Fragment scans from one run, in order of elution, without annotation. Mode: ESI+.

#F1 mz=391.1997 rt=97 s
Abundant (over 50%):
230.1226
Less abundant (15 to 50%):
164.0865,212.1115,307.1540,355.1783
Low abundance (up to 15%):
86.0670,116.0439,150.0707,216.1073,229.1395,231.1256,248.1324,308.1575,309.1696

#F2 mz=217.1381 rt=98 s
Abundant (over 50%):
144.0579
Less abundant (15 to 50%):
84.0150,200.1097
Low abundance (up to 15%):
88.0829,117.0459,128.0256,130.0259,143.0501,145.0621,146.0371,171.1269

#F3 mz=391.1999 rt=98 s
Abundant (over 50%):
230.1222
Less abundant (15 to 50%):
164.0852,212.1111,307.1547,355.1765
Low abundance (up to 15%):
86.0673,116.0455,128.0829,210.0946,216.1030,231.1242,242.0856,309.1701,373.1909

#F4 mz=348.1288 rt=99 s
Abundant (over 50%):
126.0015,185.0791,245.0588
Less abundant (15 to 50%):
91.0255,119.0238,127.0073,183.0730,217.0620,304.1353
Low abundance (up to 15%):
86.0696,146.0374,157.0433,184.0787,186.0843

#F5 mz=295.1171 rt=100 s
Abundant (over 50%):
120.0560
Less abundant (15 to 50%):
84.0150,186.0723
Low abundance (up to 15%):
93.0416,103.0270,107.0223,121.0595,130.0253,131.0253,136.0521,144.0552,166.0651,232.0808,278.0870

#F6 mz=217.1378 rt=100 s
Abundant (over 50%):
144.0580
Less abundant (15 to 50%):
84.0156,130.0260,200.1103
Low abundance (up to 15%):
88.0841,128.0245,143.0514,145.0612,155.0398

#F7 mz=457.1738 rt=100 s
Abundant (over 50%):
166.0663,208.0431,232.0828,269.1153,278.0907,373.1309,395.1164,412.1456
Less abundant (15 to 50%):
120.0553,192.0489,234.0961,279.0960,315.1234,421.1547

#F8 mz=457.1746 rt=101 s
Abundant (over 50%):
166.0654,208.0434,232.0806,269.1148,278.0902,373.1324,395.1173,412.1434
Less abundant (15 to 50%):
120.0554,130.0258,209.0459,238.0545,315.1218,421.1505

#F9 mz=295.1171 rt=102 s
Abundant (over 50%):
120.0562
Less abundant (15 to 50%):
84.0162,136.0521
Low abundance (up to 15%):
84.0538,93.0427,119.0237,121.0598,129.0798,131.0252,149.0374,166.0649,186.0709,230.0970,232.0816

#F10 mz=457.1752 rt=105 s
Abundant (over 50%):
208.0437,232.0808,269.1151,278.0892,373.1320
Less abundant (15 to 50%):
120.0564,166.0660,186.0709,192.0455,234.0980,238.0569,395.1170,412.1425,421.1552

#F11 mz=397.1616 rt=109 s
Abundant (over 50%):
267.0451,284.0729
Less abundant (15 to 50%):
155.0219,195.0558,266.0602,397.1637
Low abundance (up to 15%):
110.0443,136.0515,140.0434,170.0207,202.0889,249.0303,285.0757,395.2179

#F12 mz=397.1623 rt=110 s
Abundant (over 50%):
284.0726
Less abundant (15 to 50%):
267.0443,285.0732,397.1617
Low abundance (up to 15%):
136.0519,140.0482,155.0193,170.0198,195.0545,225.0703,237.0319,266.0630,268.0477,379.1595

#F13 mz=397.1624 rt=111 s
Abundant (over 50%):
284.0732
Less abundant (15 to 50%):
267.0463,397.1608
Low abundance (up to 15%):
103.0247,120.0533,155.0198,170.0224,195.0556,238.0696,249.0337,266.0600,285.0723,367.1491,379.1540

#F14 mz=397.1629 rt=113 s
Abundant (over 50%):
284.0722
Less abundant (15 to 50%):
155.0218,267.0450,397.1626
Low abundance (up to 15%):
110.0441,136.0507,170.0212,185.0758,195.0565,249.0341,266.0632,268.0486,268.1260,285.0756

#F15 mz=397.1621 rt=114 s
Abundant (over 50%):
284.0731
Less abundant (15 to 50%):
155.0213,267.0449,397.1615
Low abundance (up to 15%):
86.0669,166.0699,170.0241,195.0560,238.0645,254.0589,266.0605,268.0479,285.0767,395.2189

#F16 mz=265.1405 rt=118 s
Abundant (over 50%):
120.0554
Less abundant (15 to 50%):
72.0499,116.0461,136.0376,166.0665
Low abundance (up to 15%):
96.0179,103.0282,117.0492,121.0566,129.0766,130.0451,162.1061,181.0796,200.0721

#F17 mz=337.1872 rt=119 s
Abundant (over 50%):
216.1068
Less abundant (15 to 50%):
198.0920,217.1086
Low abundance (up to 15%):
72.0502,112.0133,120.0561,127.0161,140.0113,150.0711,154.0656,180.0816,234.1210,253.1355,301.1643

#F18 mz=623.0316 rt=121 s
Abundant (over 50%):
540.0043,623.0316
Less abundant (15 to 50%):
393.9629,455.9815,475.9894,477.9848,558.0149
Low abundance (up to 15%):
289.9318,331.9434,351.9524,413.9713,415.9649,457.9792,541.0061

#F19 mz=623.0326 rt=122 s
Abundant (over 50%):
540.0037,623.0314
Less abundant (15 to 50%):
393.9645,413.9717,455.9822,475.9896,477.9838,558.0145
Low abundance (up to 15%):
289.9313,331.9435,351.9523,415.9668,457.9790,541.0071

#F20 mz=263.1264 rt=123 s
Abundant (over 50%):
120.0563
Less abundant (15 to 50%):
116.0458
Low abundance (up to 15%):
70.0345,72.0501,86.0677,95.0568,103.0260,107.0226,121.0562,130.0403,136.0519,151.0107,166.0627,205.0686

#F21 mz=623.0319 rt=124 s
Abundant (over 50%):
540.0037,623.0316
Less abundant (15 to 50%):
393.9632,455.9828,475.9881,477.9854,558.0135
Low abundance (up to 15%):
289.9301,331.9443,351.9510,413.9714,415.9668,457.9785,541.0068

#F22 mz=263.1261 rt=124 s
Abundant (over 50%):
120.0557
Less abundant (15 to 50%):
116.0451
Low abundance (up to 15%):
70.0345,72.0505,84.0527,84.9997,103.0273,105.0451,121.0591,144.0678,157.0833,160.0274,166.0644,175.0688

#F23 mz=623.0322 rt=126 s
Abundant (over 50%):
540.0038,623.0316
Less abundant (15 to 50%):
393.9629,415.9658,455.9839,475.9888,477.9842,558.0159
Low abundance (up to 15%):
289.9310,331.9426,351.9521,413.9724,457.9778,541.0052

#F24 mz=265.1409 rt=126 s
Abundant (over 50%):
120.0555
Less abundant (15 to 50%):
116.0458
Low abundance (up to 15%):
70.0335,72.0498,93.0444,98.0374,103.0279,104.0294,105.0037,110.0431,117.0510,121.0609,129.0477,166.0655

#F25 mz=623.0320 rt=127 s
Abundant (over 50%):
540.0038,623.0312
Less abundant (15 to 50%):
393.9643,455.9824,475.9893,477.9844,558.0149
Low abundance (up to 15%):
289.9306,331.9452,351.9510,413.9686,415.9665,457.9775,541.0085

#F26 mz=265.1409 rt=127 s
Abundant (over 50%):
120.0556
Less abundant (15 to 50%):
116.0454
Low abundance (up to 15%):
70.0343,72.0497,85.0005,86.0666,93.0426,103.0267,121.0576,153.0811,166.0673

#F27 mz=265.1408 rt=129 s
Abundant (over 50%):
120.0558
Less abundant (15 to 50%):
116.0448
Low abundance (up to 15%):
70.0343,72.0498,85.0005,103.0264,105.0418,121.0604,136.0383,153.0813,166.0645

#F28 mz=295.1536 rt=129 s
Abundant (over 50%):
136.0520
Less abundant (15 to 50%):
119.0239
Low abundance (up to 15%):
86.0682,91.0269,110.0476,120.0560,129.0768,137.0531,162.0192,179.0160,207.0769

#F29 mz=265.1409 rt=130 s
Abundant (over 50%):
120.0557
Less abundant (15 to 50%):
116.0454
Low abundance (up to 15%):
70.0349,72.0493,85.0003,86.0646,91.0280,103.0270,121.0590,166.0646

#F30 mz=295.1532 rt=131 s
Abundant (over 50%):
136.0523
Less abundant (15 to 50%):
91.0260,119.0242
Low abundance (up to 15%):
86.0693,119.0570,120.0551,137.0560

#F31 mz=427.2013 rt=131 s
Abundant (over 50%):
150.0691,216.1079,343.1552
Less abundant (15 to 50%):
120.0564,182.0987,198.0946,217.1044,264.1108,297.1483,327.1282,341.1433,344.1579,391.1731
Low abundance (up to 15%):
425.2222

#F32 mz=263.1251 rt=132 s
Abundant (over 50%):
120.0560
Less abundant (15 to 50%):
116.0455
Low abundance (up to 15%):
70.0339,72.0503,84.9997,103.0277,105.0073,121.0579,166.0659

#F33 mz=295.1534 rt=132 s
Abundant (over 50%):
136.0522
Less abundant (15 to 50%):
91.0263,119.0227
Low abundance (up to 15%):
70.0362,84.0515,107.0226,110.0456,116.0459,120.0548,129.0776,137.0547,161.0741,162.0192,188.0301

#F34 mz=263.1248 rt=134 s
Abundant (over 50%):
120.0557
Less abundant (15 to 50%):
116.0449
Low abundance (up to 15%):
70.0340,84.9991,93.0425,103.0272,121.0600,130.0407

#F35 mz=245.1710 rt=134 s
Abundant (over 50%):
86.0678
Low abundance (up to 15%):
69.0383,70.0344,84.0154,84.0524,84.9997,103.0275,107.0570,110.0477,120.0567,121.0751,123.0571,151.0537,197.0274

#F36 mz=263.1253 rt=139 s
Abundant (over 50%):
120.0558
Less abundant (15 to 50%):
116.0453
Low abundance (up to 15%):
70.0339,93.0413,103.0267,121.0593

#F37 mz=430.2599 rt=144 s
Abundant (over 50%):
86.0670,143.0955,161.0709,171.0923
Less abundant (15 to 50%):
70.0336,72.0502,116.0457,129.0785,132.0788,159.0678,170.0382,185.1450,201.1062,215.1206

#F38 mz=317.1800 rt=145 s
Abundant (over 50%):
110.0446,129.0777
Less abundant (15 to 50%):
72.0515,84.0519,86.0682,127.0629,130.0620,156.0541,159.0932,185.1462,209.0855,235.1042,259.0458,306.1452

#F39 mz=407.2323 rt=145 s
Abundant (over 50%):
230.1227,323.1861
Less abundant (15 to 50%):
86.0678,164.0864,196.1153,212.1111,324.1892,353.1970,371.2099
Low abundance (up to 15%):
194.0990,210.0959,231.1269,258.1189,389.2203

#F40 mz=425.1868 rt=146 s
Abundant (over 50%):
264.1095,341.1402
Less abundant (15 to 50%):
116.0451,120.0565,198.0717,213.1070,265.1144,342.1420,389.1641
Low abundance (up to 15%):
86.0677,246.1012,263.1247,390.1655,407.1722

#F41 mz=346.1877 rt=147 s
Abundant (over 50%):
187.0887
Less abundant (15 to 50%):
72.0496,84.0521,86.0681,120.0552,127.0626,129.0771,142.0629,163.0197,169.0771,199.0912,259.0463
Low abundance (up to 15%):
128.0452,141.0806

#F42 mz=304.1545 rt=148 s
Abundant (over 50%):
159.0703,188.0514
Less abundant (15 to 50%):
132.0569,144.0578,146.0381
Low abundance (up to 15%):
72.0508,86.0677,110.0439,123.0557,130.0414,142.0402,170.0393,189.0543,205.0775

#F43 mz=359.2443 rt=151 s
Abundant (over 50%):
359.2449
Less abundant (15 to 50%):
130.0621,163.0178,259.0458
Low abundance (up to 15%):
84.0520,86.0314,86.0679,103.0596,125.0708,183.0945,189.1413,214.1259,217.0323,254.1581

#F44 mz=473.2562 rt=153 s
Abundant (over 50%):
129.0779
Low abundance (up to 15%):
84.0517,86.0678,116.0452,130.0805,143.0945,173.1082,184.0791,201.1066,202.0900,244.1524,245.0993,279.1212,473.2597

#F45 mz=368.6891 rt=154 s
Abundant (over 50%):
136.0524
Less abundant (15 to 50%):
129.0779,226.1396,357.2400
Low abundance (up to 15%):
84.0513,86.0673,91.0264,119.0246,137.0546,192.0842,207.0966,212.1105,243.1535,260.1844

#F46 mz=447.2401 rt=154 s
Abundant (over 50%):
86.0676,132.0781,173.1084,201.1050,219.1168,229.1023,445.1560
Less abundant (15 to 50%):
175.0513,183.0932,203.0486,270.1319,316.1380,383.1532
Low abundance (up to 15%):
298.1279

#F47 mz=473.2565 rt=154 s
Abundant (over 50%):
129.0781
Less abundant (15 to 50%):
84.0516,86.0673
Low abundance (up to 15%):
116.0444,120.0560,130.0809,136.0510,143.0964,173.0730,184.0782,201.1046,202.0892,245.0990,473.2567

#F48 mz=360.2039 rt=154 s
Abundant (over 50%):
259.0459
Less abundant (15 to 50%):
86.0680,120.0559,132.0779,143.0947,163.0181,217.0323
Low abundance (up to 15%):
72.0502,104.0431,129.0779,197.1098,201.1068,243.1176,260.0498

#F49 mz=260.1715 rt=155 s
Abundant (over 50%):
84.9992
Less abundant (15 to 50%):
201.0950
Low abundance (up to 15%):
86.0034,86.0695,103.0277,110.0444,120.0551,130.0394,131.0276,132.0570,144.0791,163.0177,173.0890,260.1718

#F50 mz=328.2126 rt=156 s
Abundant (over 50%):
86.0677,245.1126,265.1640
Less abundant (15 to 50%):
70.0337,72.0503,110.0445,120.0561,129.0793,185.1460,213.1432,215.1227,266.1661,283.1787
Low abundance (up to 15%):
309.1556

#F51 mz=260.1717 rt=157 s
Abundant (over 50%):
84.9995
Less abundant (15 to 50%):
201.0945
Low abundance (up to 15%):
86.0037,120.0567,132.0566,144.0784,163.0173,202.0967,260.1728

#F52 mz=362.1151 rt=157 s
Abundant (over 50%):
259.0458
Less abundant (15 to 50%):
163.0177,217.0324
Low abundance (up to 15%):
86.0309,86.0682,87.0143,104.0436,120.0552,129.0766,131.0254,149.0379,164.0210,260.0493,261.0497

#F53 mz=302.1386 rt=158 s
Abundant (over 50%):
159.0704
Less abundant (15 to 50%):
132.0568,170.0392,243.0509
Low abundance (up to 15%):
114.0286,116.0445,125.0460,130.0415,133.0604,142.0420,144.0581,147.0214,160.0730,201.0372

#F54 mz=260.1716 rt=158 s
Abundant (over 50%):
84.9995
Less abundant (15 to 50%):
201.0941
Low abundance (up to 15%):
71.0549,86.0028,144.0787,260.1708

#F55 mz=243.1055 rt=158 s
Abundant (over 50%):
147.0214,243.1057
Less abundant (15 to 50%):
91.0269,98.0330,107.0595,159.0558
Low abundance (up to 15%):
70.0358,110.0447,119.0233,119.0584,131.0617,133.0419,148.0254,161.0745

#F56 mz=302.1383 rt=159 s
Abundant (over 50%):
159.0708
Less abundant (15 to 50%):
132.0564,170.0403
Low abundance (up to 15%):
86.0671,110.0451,114.0295,120.0561,127.0609,130.0417,142.0423,144.0581,160.0727,161.0397,243.0501

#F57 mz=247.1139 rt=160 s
Abundant (over 50%):
159.0550
Less abundant (15 to 50%):
98.0327
Low abundance (up to 15%):
70.0340,72.0505,88.0468,116.0446,160.0574,201.1055

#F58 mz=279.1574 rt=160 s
Abundant (over 50%):
86.0676,120.0557
Less abundant (15 to 50%):
166.0655
Low abundance (up to 15%):
69.0390,102.0269,103.0284,121.0562,129.0458,131.0247,171.0981,172.0555,200.0522,245.0768,263.0879

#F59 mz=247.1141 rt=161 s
Abundant (over 50%):
98.0328,159.0553
Low abundance (up to 15%):
70.0341,72.0496,88.0465,91.0256,116.0464,119.0591,120.0572,121.0386,144.0421,147.0571,160.0582,201.1048

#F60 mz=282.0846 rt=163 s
Abundant (over 50%):
120.0561
Less abundant (15 to 50%):
103.0274,172.0550,200.0536
Low abundance (up to 15%):
86.0665,121.0579,131.0256,132.0565,144.0583,145.0428,157.0421,182.0427,190.0654,218.0654

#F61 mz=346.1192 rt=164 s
Abundant (over 50%):
243.0500
Less abundant (15 to 50%):
147.0216,201.0364
Low abundance (up to 15%):
86.0678,87.0152,104.0440,122.9828,133.0411,140.9957,148.0253,173.0389,202.0380,244.0542

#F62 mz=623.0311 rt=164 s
Abundant (over 50%):
540.0034,623.0324
Less abundant (15 to 50%):
393.9635,455.9821,475.9893,477.9850,558.0154
Low abundance (up to 15%):
289.9295,331.9441,351.9505,413.9706,415.9676,457.9781,541.0082

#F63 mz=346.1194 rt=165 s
Abundant (over 50%):
243.0499
Less abundant (15 to 50%):
147.0217,201.0373
Low abundance (up to 15%):
86.0678,87.0160,104.0438,120.0555,122.9824,133.0411,140.9955,148.0246,187.1256,202.0403,244.0532

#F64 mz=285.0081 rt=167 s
Abundant (over 50%):
92.0214,108.0180,155.9897
Low abundance (up to 15%):
65.0063,80.0192,93.0247,109.0216,110.0340,129.9925,131.9905,156.9924,157.9869

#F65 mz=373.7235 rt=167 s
Abundant (over 50%):
86.0677,110.0451,185.1458,371.2460
Less abundant (15 to 50%):
156.0557,178.1147,209.0854,213.1426,235.1031,253.1145,306.1450,324.1566
Low abundance (up to 15%):
215.1220,278.1481

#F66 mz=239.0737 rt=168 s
Abundant (over 50%):
239.0738
Low abundance (up to 15%):
79.0255,86.0700,105.0433,107.0610,117.0405,119.0623,121.0762,125.0352,131.0598,147.0227,149.0730,169.0779,175.0916

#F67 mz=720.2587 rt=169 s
Abundant (over 50%):
185.0785,434.2411,676.2667
Less abundant (15 to 50%):
127.0077,186.0862,224.9925,435.2451,677.2700,678.2692
Low abundance (up to 15%):
285.0089,436.2452,596.3015,617.1920,720.2604

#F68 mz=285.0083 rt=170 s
Abundant (over 50%):
92.0214,108.0180,155.9895
Low abundance (up to 15%):
65.0074,80.0198,93.0250,109.0219,110.0345,119.0600,120.0310,129.9931,131.9906,156.9925,157.9861

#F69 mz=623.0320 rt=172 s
Abundant (over 50%):
540.0032,623.0312
Less abundant (15 to 50%):
393.9631,455.9828,475.9897,477.9853,558.0151
Low abundance (up to 15%):
291.9266,331.9434,351.9509,413.9708,415.9665,457.9772,541.0094

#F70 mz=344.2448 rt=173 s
Abundant (over 50%):
86.0677,185.1456
Less abundant (15 to 50%):
72.0497
Low abundance (up to 15%):
70.0343,132.0761,147.0211,160.0403,170.0588,199.1622,202.0881,213.1439,229.1403,231.1524,245.1725

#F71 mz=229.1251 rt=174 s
Abundant (over 50%):
229.1245
Low abundance (up to 15%):
72.0503,91.0261,95.0322,105.0430,107.0578,119.0600,121.0159,121.0749,133.0795,135.0551,139.0254,203.0625,215.0661

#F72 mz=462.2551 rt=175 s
Abundant (over 50%):
359.1879,418.2635
Less abundant (15 to 50%):
313.1799,360.1912,419.2668
Low abundance (up to 15%):
95.0324,297.1842,314.1869,315.1940,372.2565,373.2608,374.2722,375.1837,462.2550

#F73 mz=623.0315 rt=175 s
Abundant (over 50%):
540.0032,623.0315
Less abundant (15 to 50%):
393.9633,475.9874,477.9857,558.0146
Low abundance (up to 15%):
289.9318,331.9444,351.9509,413.9699,415.9655,455.9827,457.9789,541.0062

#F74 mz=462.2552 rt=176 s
Abundant (over 50%):
359.1878,418.2637
Less abundant (15 to 50%):
86.0679,95.0332,120.0561,313.1801,360.1911,372.2561,419.2681
Low abundance (up to 15%):
185.0765,201.1044,297.1834,314.1849,375.1880

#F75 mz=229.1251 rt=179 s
Abundant (over 50%):
105.0432,229.1246
Less abundant (15 to 50%):
132.0330,133.0402
Low abundance (up to 15%):
79.0241,91.0253,93.0406,103.0270,104.0356,105.0149,121.0407,123.0195,127.0081,165.0699

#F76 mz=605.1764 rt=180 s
Abundant (over 50%):
86.0313,103.0596,163.0185,503.0940
Less abundant (15 to 50%):
86.0677,116.0456,205.0322,239.0197,253.0357,257.0303,299.0425,323.1399,405.0894,504.0988

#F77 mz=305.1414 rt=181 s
Abundant (over 50%):
159.0625
Low abundance (up to 15%):
75.9912,88.9768,97.0736,109.0748,115.9910,127.0876,143.9885,160.0654,161.0598,162.0009,179.0284,184.0956,287.1297

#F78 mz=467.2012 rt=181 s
Abundant (over 50%):
159.0624
Less abundant (15 to 50%):
257.0450
Low abundance (up to 15%):
120.0552,127.0873,154.0278,160.0656,162.0011,179.0294,189.0144,269.0445,287.0579,287.1302,305.0687,383.1562

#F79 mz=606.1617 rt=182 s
Abundant (over 50%):
163.0178,503.0944
Less abundant (15 to 50%):
86.0310,103.0597,104.0438,205.0318,239.0188,257.0307,299.0437,504.0973
Low abundance (up to 15%):
253.0345,281.0321,405.0907,461.0808

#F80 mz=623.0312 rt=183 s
Abundant (over 50%):
540.0040,623.0312
Less abundant (15 to 50%):
393.9622,475.9902,477.9850,558.0150
Low abundance (up to 15%):
159.0707,289.9317,331.9436,351.9525,413.9697,415.9669,455.9816,541.0053

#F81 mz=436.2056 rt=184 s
Abundant (over 50%):
162.0005
Less abundant (15 to 50%):
115.9912,130.0259,143.0662,143.9888,159.0627,161.0786,169.0840,177.0131,186.1120,187.0959,272.1183,290.1295,361.1698

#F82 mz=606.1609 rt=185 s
Abundant (over 50%):
415.1572
Less abundant (15 to 50%):
163.0182,205.0309,227.0431,245.0543,263.0668,416.1608,503.0938,504.0976
Low abundance (up to 15%):
104.0442,239.0173,299.0410,379.0741,405.0942

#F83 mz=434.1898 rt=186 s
Abundant (over 50%):
159.0625
Less abundant (15 to 50%):
127.0876,162.0009,179.0288,202.1084,287.1299
Low abundance (up to 15%):
75.9916,99.0531,129.0419,130.0258,143.9885,160.0659,233.0436,359.1547

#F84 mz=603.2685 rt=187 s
Abundant (over 50%):
86.0311,103.0600,163.0179,263.0662,415.1571,503.0946
Less abundant (15 to 50%):
205.0305,227.0426,239.0186,245.0547,257.0291,299.0426,311.1713
Low abundance (up to 15%):
405.0889

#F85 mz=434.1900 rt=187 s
Abundant (over 50%):
159.0626
Less abundant (15 to 50%):
127.0877,162.0006,179.0290,202.1084,287.1301
Low abundance (up to 15%):
75.9914,99.0533,109.0747,115.9911,130.0261,160.0654,233.0436,359.1534

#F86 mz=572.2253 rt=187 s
Abundant (over 50%):
162.0009,179.0286
Less abundant (15 to 50%):
145.0384,193.1402,221.1369,233.0432,253.1115,308.0795
Low abundance (up to 15%):
75.9910,130.0263,143.9885,175.1281,381.1756,425.1692

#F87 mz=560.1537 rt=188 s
Abundant (over 50%):
163.0184,245.0295,381.0881,491.0923
Less abundant (15 to 50%):
175.0191,203.0158,205.0315,379.0732,382.0913,407.0682,431.0699,449.0788,473.0830,492.0968

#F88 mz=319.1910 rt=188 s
Abundant (over 50%):
300.1844,301.1816
Less abundant (15 to 50%):
254.1779,255.1796,302.1808
Low abundance (up to 15%):
147.0929,160.0905,174.1070,184.0931,198.1084,199.1163,240.1229,256.1911,319.1923

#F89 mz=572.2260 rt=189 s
Abundant (over 50%):
162.0011,179.0289,253.1113
Less abundant (15 to 50%):
145.0377,175.1276,193.1403,203.1257,221.1370,229.1384,233.0426,308.0804
Low abundance (up to 15%):
75.9911,130.0258,143.9885

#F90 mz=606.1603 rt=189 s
Abundant (over 50%):
163.0180,503.0937
Less abundant (15 to 50%):
104.0438,205.0330,239.0181,299.0429,504.0995
Low abundance (up to 15%):
164.0220,245.0294,247.0455,257.0315,281.0310,405.0892,461.0863

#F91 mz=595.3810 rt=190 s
Abundant (over 50%):
183.1302,211.1266,367.2258
Less abundant (15 to 50%):
310.2033,452.3170,480.3131
Low abundance (up to 15%):
116.0454,184.1327,212.1314,268.1516,270.1673,311.1699,339.2293,595.3810

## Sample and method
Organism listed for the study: Several mushrooms species
Mass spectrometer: impact HD
Material: mushroom fruiting body tissue
Extract: methanol
Setting: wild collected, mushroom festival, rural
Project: Mount Pisgah Mushrooms 2019 Samples
Accession: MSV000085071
